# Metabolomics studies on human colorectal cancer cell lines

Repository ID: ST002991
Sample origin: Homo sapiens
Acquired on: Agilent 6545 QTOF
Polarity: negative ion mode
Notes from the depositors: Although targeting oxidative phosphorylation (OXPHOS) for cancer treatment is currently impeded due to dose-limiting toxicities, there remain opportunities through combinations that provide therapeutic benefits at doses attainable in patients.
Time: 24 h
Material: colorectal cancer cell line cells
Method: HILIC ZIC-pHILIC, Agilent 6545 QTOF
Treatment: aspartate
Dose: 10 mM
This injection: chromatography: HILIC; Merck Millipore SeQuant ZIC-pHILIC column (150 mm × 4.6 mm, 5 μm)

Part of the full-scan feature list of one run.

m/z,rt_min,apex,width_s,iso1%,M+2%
144.045,3.12,2.4e3,10,-,-
389.099,3.12,2.0e3,17,-,-
890.616,3.13,7.8e3,8,-,-
844.594,3.13,4.2e3,4,-,-
239.157,3.13,4.0e3,11,-,-
544.992,3.13,3.9e3,14,-,-
902.600,3.13,3.5e3,9,65,-
250.976,3.13,3.1e3,48,-,-
776.495,3.14,4.7e3,7,48,-
262.145,3.15,2.0e3,9,-,-
435.104,3.16,3.0e3,6,-,-
739.464,3.16,2.6e3,9,-,-
223.189,3.16,2.3e3,8,-,-
782.513,3.16,2.0e3,7,-,-
812.542,3.18,7.6e3,28,-,-
867.534,3.18,5.9e3,23,-,-
806.494,3.18,2.5e3,5,-,-
832.507,3.18,2.2e3,18,-,-
843.532,3.19,2.4e3,8,-,-
844.978,3.19,2.4e3,5,-,-
109.934,3.19,2.0e3,15,-,-
489.277,3.20,7.4e3,20,34,-
733.489,3.20,4.6e3,28,-,-
796.534,3.20,4.0e3,14,-,-
699.978,3.20,3.3e3,30,-,-
661.437,3.20,2.2e3,13,-,-
909.547,3.21,9.0e3,22,63,-
771.517,3.21,6.7e3,18,-,-
535.282,3.21,6.2e3,18,40,-
685.462,3.21,4.1e3,26,74,-
99.045,3.21,2.1e3,13,-,-
797.534,3.22,4.3e3,18,50,-
881.515,3.22,3.2e3,22,-,-
535.307,3.22,3.1e3,7,-,-
66.020,3.22,2.9e3,27,-,-
801.565,3.22,2.3e3,15,-,-
769.497,3.22,2.0e3,11,-,-
860.533,3.23,7.0e3,17,-,-
857.516,3.23,7.0e3,22,51,-
791.483,3.23,6.9e3,13,-,-
758.496,3.23,5.6e3,32,-,-
293.196,3.23,5.2e3,12,-,-
719.486,3.23,4.1e3,22,-,-
809.515,3.23,4.0e3,20,-,-
914.583,3.23,3.2e3,24,-,-
850.552,3.23,3.1e3,10,-,-
892.589,3.23,3.1e3,31,-,-
875.556,3.23,2.9e3,16,-,-
839.553,3.23,2.3e3,10,-,-
743.480,3.23,2.2e3,14,-,-
799.550,3.23,2.1e3,14,-,-
891.602,3.24,5.4e3,22,-,-
871.601,3.24,3.9e3,19,-,-
475.311,3.24,3.9e3,28,-,-
901.574,3.24,2.7e3,22,-,-
439.376,3.24,2.2e3,9,-,-
807.533,3.25,8.3e3,7,-,-
444.995,3.25,4.0e3,32,-,-
803.564,3.25,3.3e3,36,-,-
713.491,3.25,3.1e3,16,-,-
674.485,3.25,3.0e3,11,-,-
800.546,3.25,3.0e3,36,-,-
769.544,3.25,2.8e3,7,-,-
877.573,3.25,2.5e3,15,-,-
411.345,3.25,2.4e3,12,-,-
609.383,3.25,2.4e3,18,-,-
592.374,3.25,2.3e3,13,-,-
432.277,3.25,2.2e3,28,-,-
840.558,3.25,2.2e3,15,-,-
913.577,3.27,5.8e3,22,-,-
1191.765,3.27,4.7e3,17,82,-
120.053,3.27,4.6e3,9,-,-
813.546,3.27,4.3e3,24,-,-
637.536,3.27,3.9e3,6,-,-
771.556,3.27,3.5e3,13,-,-
739.496,3.27,2.9e3,13,-,-
895.578,3.27,2.6e3,24,-,-
719.520,3.27,2.4e3,14,-,-
851.559,3.27,2.1e3,15,-,-
808.506,3.28,7.9e3,25,-,-
421.225,3.28,7.6e3,20,30,-
533.387,3.28,6.3e3,22,49,-
395.243,3.28,6.1e3,20,-,-
869.557,3.28,6.0e3,27,-,-
868.564,3.28,5.2e3,41,-,-
738.508,3.28,4.5e3,7,-,-
794.949,3.28,4.5e3,103,-,-
880.602,3.28,3.7e3,36,-,-
802.593,3.28,3.6e3,7,-,-
667.372,3.28,3.5e3,24,-,-
341.199,3.28,2.8e3,12,-,-
686.468,3.28,2.7e3,25,-,-
879.592,3.28,2.5e3,30,-,-
433.138,3.28,2.1e3,6,-,-
340.202,3.29,8.8e3,28,-,-
421.250,3.29,5.0e3,20,-,-
709.607,3.29,4.6e3,40,50,-
418.098,3.29,4.1e3,17,-,-
395.265,3.29,4.0e3,9,-,-
850.582,3.29,3.7e3,31,-,-
553.231,3.29,3.6e3,26,-,-
759.507,3.29,3.5e3,18,-,-
223.188,3.29,2.6e3,8,-,-
784.510,3.29,2.6e3,20,-,-
309.299,3.29,2.4e3,9,-,-
383.350,3.29,2.3e3,20,-,-
544.442,3.29,2.2e3,12,-,-
656.423,3.30,7.1e3,20,36,-
673.484,3.30,6.8e3,44,46,-
866.560,3.30,6.6e3,32,-,-
816.561,3.30,4.8e3,39,-,-
663.518,3.30,4.6e3,21,44,-
591.374,3.30,3.8e3,24,-,-
828.572,3.30,3.5e3,48,-,-
545.455,3.30,3.3e3,21,-,-
370.278,3.30,3.0e3,7,-,-
894.582,3.30,2.9e3,34,-,-
1175.769,3.30,2.5e3,14,74,-
630.615,3.30,2.4e3,18,-,-
870.600,3.31,6.4e3,31,-,-
671.463,3.31,6.0e3,41,-,-
535.545,3.31,6.0e3,28,-,-
281.002,3.31,4.4e3,50,-,-
739.564,3.31,4.2e3,23,-,-
875.610,3.31,4.1e3,42,-,-
494.993,3.31,4.0e3,7,-,-
878.592,3.31,4.0e3,41,-,-
394.997,3.31,3.8e3,14,-,-
635.485,3.31,3.3e3,21,-,-
313.167,3.31,3.3e3,8,-,-
489.302,3.31,3.2e3,8,-,-
609.504,3.31,3.0e3,20,-,-
717.467,3.31,2.7e3,20,-,-
712.483,3.31,2.3e3,26,-,-
711.616,3.31,2.1e3,5,-,-
713.551,3.32,6.9e3,28,-,-
543.440,3.32,5.5e3,20,-,-
530.488,3.32,5.2e3,9,-,-
599.502,3.32,4.2e3,47,-,-
465.327,3.32,4.2e3,9,-,-
637.532,3.32,3.9e3,24,57,-
856.600,3.32,3.6e3,32,55,-
534.487,3.32,3.4e3,27,-,-
508.472,3.32,2.9e3,16,-,-
713.990,3.32,2.5e3,3,-,-
611.521,3.32,2.4e3,15,-,-
732.482,3.33,9.5e3,35,-,-
674.637,3.33,4.4e3,27,-,-
755.566,3.33,4.4e3,28,-,-
645.447,3.33,4.1e3,34,-,-
729.555,3.33,4.1e3,31,-,-
756.564,3.33,3.5e3,33,50,-
876.596,3.33,2.6e3,31,-,-
629.230,3.33,2.4e3,14,-,-
802.561,3.34,7.1e3,36,-,-
753.549,3.34,7.0e3,35,-,-
698.505,3.34,7.0e3,41,-,-
721.498,3.34,6.2e3,42,-,-
591.580,3.34,6.0e3,28,-,-
309.279,3.34,4.9e3,28,-,-
740.557,3.34,3.6e3,24,-,-
632.593,3.34,3.2e3,26,-,-
497.242,3.34,2.9e3,16,-,-
809.593,3.34,2.7e3,9,-,-
475.403,3.34,2.6e3,19,-,-
561.502,3.34,2.5e3,15,-,-
665.623,3.34,2.4e3,16,-,-
295.002,3.34,2.3e3,30,-,-
829.575,3.34,2.1e3,20,-,-
881.603,3.34,2.0e3,22,-,-
562.501,3.36,7.6e3,28,42,-
830.588,3.36,7.0e3,46,50,-
644.596,3.36,5.4e3,28,53,-
740.517,3.36,4.6e3,26,-,-
770.564,3.36,3.9e3,53,-,-
279.232,3.36,3.9e3,28,-,-
353.209,3.36,3.4e3,37,-,-
632.628,3.36,3.3e3,29,60,-
690.619,3.36,2.6e3,27,-,-
626.544,3.36,2.6e3,45,-,-
634.609,3.36,2.3e3,11,-,-
273.127,3.36,2.1e3,17,-,-
538.517,3.37,9.6e3,24,33,-
419.250,3.37,9.3e3,37,45,-
672.611,3.37,8.1e3,26,-,-
781.575,3.37,8.0e3,49,37,-
845.566,3.37,5.4e3,6,-,-
725.521,3.37,4.9e3,43,-,-
672.487,3.37,4.8e3,43,-,-
685.510,3.37,4.1e3,31,-,-
362.261,3.37,4.1e3,39,-,-
730.544,3.37,4.0e3,50,-,-
112.986,3.37,3.9e3,23,-,-
855.591,3.37,3.5e3,35,-,-
890.616,3.37,3.2e3,8,-,-
769.553,3.37,3.2e3,43,-,-
395.264,3.37,2.8e3,8,-,-
285.221,3.37,2.8e3,21,-,-
144.992,3.37,2.6e3,15,-,-
734.501,3.37,2.6e3,30,-,-
826.557,3.37,2.4e3,51,-,-
303.253,3.37,2.2e3,5,-,-
659.507,3.38,9.0e3,27,46,-
738.504,3.38,5.8e3,49,-,-
688.519,3.38,5.3e3,11,49,-
266.150,3.38,4.0e3,24,-,-
826.672,3.38,3.7e3,43,-,-
808.654,3.38,3.6e3,12,-,-
591.611,3.38,3.3e3,22,-,-
754.555,3.38,3.1e3,29,-,-
620.595,3.38,3.0e3,14,-,-
825.661,3.38,3.0e3,33,-,-
736.518,3.38,2.8e3,60,-,-
712.525,3.38,2.2e3,15,-,-
731.538,3.38,2.1e3,12,-,-
327.230,3.39,8.3e3,26,-,-
874.611,3.39,6.7e3,49,-,-
329.248,3.39,6.2e3,20,-,-
327.252,3.39,5.2e3,26,-,-
689.492,3.39,4.1e3,43,51,-
496.246,3.39,3.9e3,26,-,-
758.563,3.39,3.5e3,37,74,-
227.219,3.39,3.3e3,38,-,-
872.615,3.39,3.0e3,44,-,-
509.286,3.39,2.8e3,44,-,-
660.626,3.39,2.7e3,24,-,-
592.587,3.39,2.5e3,15,-,-
784.581,3.39,2.2e3,26,-,-
840.547,3.39,2.1e3,11,-,-
724.522,3.40,6.9e3,52,-,-
852.573,3.40,5.3e3,43,52,-
495.268,3.40,5.0e3,10,-,-
181.006,3.40,4.9e3,87,-,-
183.012,3.40,4.5e3,24,-,-
195.004,3.40,4.4e3,69,-,-
618.580,3.40,3.0e3,20,-,-
183.028,3.40,2.6e3,24,-,-
697.483,3.40,2.3e3,16,-,-
130.993,3.41,9.4e3,65,-,-
284.267,3.41,8.7e3,30,-,-
326.206,3.41,6.4e3,23,-,-
330.979,3.41,6.1e3,141,-,-
718.528,3.41,5.1e3,42,-,-
824.658,3.41,4.7e3,41,-,-
437.256,3.41,4.0e3,24,-,-
664.622,3.41,3.9e3,24,-,-
328.232,3.41,3.6e3,36,-,-
687.533,3.41,3.4e3,30,-,-
321.216,3.41,3.4e3,44,-,-
429.353,3.41,2.8e3,33,-,-
657.483,3.41,2.7e3,44,-,-
437.280,3.41,2.6e3,23,-,-
675.643,3.41,2.3e3,18,-,-
355.225,3.41,2.2e3,8,-,-
698.548,3.42,6.6e3,37,-,-
854.588,3.42,6.2e3,42,-,-
254.220,3.42,5.3e3,26,-,-
256.254,3.42,4.8e3,26,-,-
303.232,3.42,4.6e3,26,-,-
254.239,3.42,3.2e3,29,-,-
534.559,3.42,3.1e3,30,-,-
671.611,3.42,2.6e3,20,-,-
356.260,3.42,2.3e3,11,-,-
180.989,3.43,9.0e3,89,-,-
752.544,3.43,8.3e3,52,-,-
370.277,3.43,3.3e3,22,-,-
686.514,3.43,3.2e3,39,-,-
637.499,3.43,2.9e3,16,-,-
269.247,3.43,2.9e3,37,-,-
307.161,3.43,2.8e3,16,-,-
309.300,3.43,2.1e3,12,-,-
563.577,3.45,7.4e3,18,-,-
60.994,3.45,4.8e3,38,-,-
673.616,3.45,4.0e3,28,-,-
590.621,3.45,2.1e3,24,-,-
341.266,3.45,2.0e3,14,-,-
298.155,3.46,4.8e3,23,-,-
313.192,3.46,3.1e3,7,-,-
388.154,3.46,3.0e3,37,-,-
328.254,3.46,2.5e3,9,-,-
61.005,3.46,2.4e3,9,-,-
329.113,3.46,2.1e3,6,-,-
688.490,3.47,8.8e3,41,-,-
808.592,3.47,8.5e3,55,-,-
874.663,3.47,6.9e3,61,-,-
527.444,3.47,2.5e3,24,-,-
562.897,3.47,2.0e3,5,-,-
361.281,3.48,5.8e3,47,40,-
329.244,3.48,4.6e3,17,-,-
315.157,3.48,2.9e3,14,-,-
331.000,3.48,2.9e3,23,-,-
380.998,3.48,2.4e3,32,-,-
809.510,3.48,2.1e3,11,-,-
592.583,3.48,2.1e3,14,-,-
336.326,3.49,5.9e3,33,-,-
271.226,3.49,3.3e3,34,-,-
771.512,3.49,2.8e3,26,-,-
297.242,3.49,2.7e3,18,-,-
860.591,3.49,2.6e3,6,-,-
280.163,3.49,2.1e3,20,-,-
713.490,3.49,2.0e3,11,-,-
834.564,3.50,7.8e3,15,-,-
267.179,3.50,6.5e3,28,-,-
315.136,3.50,5.1e3,22,-,-
305.247,3.50,2.6e3,17,-,-
480.969,3.50,2.5e3,100,-,-
210.089,3.50,2.3e3,6,-,-
489.299,3.50,2.3e3,8,-,-
299.149,3.50,2.2e3,30,-,-
253.143,3.50,2.1e3,7,-,-
194.988,3.51,9.4e3,65,-,-
227.201,3.51,6.8e3,32,-,-
495.268,3.51,3.4e3,13,-,-
241.216,3.51,2.8e3,21,-,-
341.226,3.51,2.2e3,21,-,-
777.550,3.52,4.2e3,5,-,-
808.654,3.52,3.5e3,5,-,-
894.969,3.52,2.4e3,4,-,-
771.558,3.52,2.3e3,4,-,-
321.170,3.52,2.1e3,23,-,-
178.099,3.52,2.1e3,14,-,-
739.504,3.54,3.3e3,30,-,-
268.162,3.54,2.8e3,32,-,-
620.595,3.54,2.5e3,11,-,-
279.181,3.55,5.3e3,5,-,-
291.159,3.55,4.1e3,51,-,-
247.459,3.55,4.0e3,8,-,-
827.675,3.55,2.2e3,31,-,-
207.138,3.56,7.3e3,18,-,-
207.156,3.56,3.3e3,16,-,-
310.194,3.57,6.4e3,20,-,-
875.669,3.57,3.7e3,63,-,-
193.087,3.57,3.2e3,14,-,-
298.128,3.57,2.3e3,8,-,-
296.179,3.57,2.2e3,11,-,-
209.172,3.57,2.2e3,7,-,-
236.172,3.57,2.1e3,11,-,-
141.924,3.57,2.0e3,20,-,-
469.943,3.57,2.0e3,13,-,-
765.550,3.58,9.5e3,60,-,-
221.172,3.58,8.8e3,35,-,-
271.139,3.58,6.2e3,18,-,-
235.188,3.58,5.0e3,18,-,-
444.995,3.58,4.2e3,7,-,-
303.144,3.58,3.7e3,11,-,-
247.169,3.58,2.5e3,33,-,-
733.483,3.58,2.5e3,5,-,-
238.145,3.58,2.3e3,8,-,-
342.244,3.58,2.2e3,16,-,-
313.232,3.58,2.1e3,19,-,-
279.178,3.59,5.9e3,22,-,-
313.196,3.59,4.0e3,20,-,-
299.258,3.59,3.0e3,21,-,-
236.105,3.60,9.0e3,21,-,-
220.146,3.60,7.7e3,21,-,-
324.152,3.60,4.0e3,21,-,-
199.170,3.60,3.2e3,22,-,-
496.256,3.60,2.4e3,24,-,-
251.185,3.60,2.4e3,9,-,-
281.139,3.60,2.2e3,22,-,-
251.164,3.62,4.1e3,15,-,-
284.287,3.62,3.8e3,19,-,-
271.118,3.63,9.4e3,16,-,-
231.005,3.63,6.0e3,68,-,-
247.450,3.63,4.4e3,6,-,-
209.155,3.63,4.1e3,25,-,-
220.164,3.63,3.8e3,16,-,-
225.149,3.63,3.3e3,34,-,-
87.008,3.63,2.6e3,9,-,-
281.173,3.63,2.5e3,10,-,-
118.016,3.64,3.1e3,52,-,-
223.188,3.64,2.9e3,72,-,-
269.158,3.65,4.9e3,23,-,-
380.976,3.65,4.5e3,95,-,-
241.163,3.65,2.7e3,34,-,-
240.158,3.65,2.2e3,9,-,-
244.137,3.66,5.1e3,18,-,-
236.123,3.66,4.7e3,22,-,-
787.558,3.66,4.0e3,9,-,-
430.973,3.66,3.4e3,94,-,-
337.201,3.66,3.0e3,47,-,-
735.526,3.66,3.0e3,55,-,-
733.494,3.66,2.4e3,11,-,-
351.180,3.66,2.1e3,39,-,-
109.934,3.66,2.0e3,18,-,-
327.142,3.66,2.0e3,12,-,-
269.138,3.67,9.7e3,22,-,-
291.182,3.67,2.1e3,16,-,-
544.966,3.68,8.4e3,118,-,-
269.160,3.68,5.4e3,12,-,-
341.187,3.68,3.8e3,11,-,-
255.123,3.68,3.3e3,36,-,-
644.985,3.68,3.0e3,7,-,-
229.180,3.68,2.5e3,20,-,-
273.135,3.68,2.4e3,7,-,-
329.267,3.68,2.1e3,5,-,-
353.047,3.69,4.4e3,22,-,-
341.191,3.69,3.9e3,45,-,-
335.184,3.69,2.3e3,32,-,-
741.523,3.71,2.2e3,10,-,-
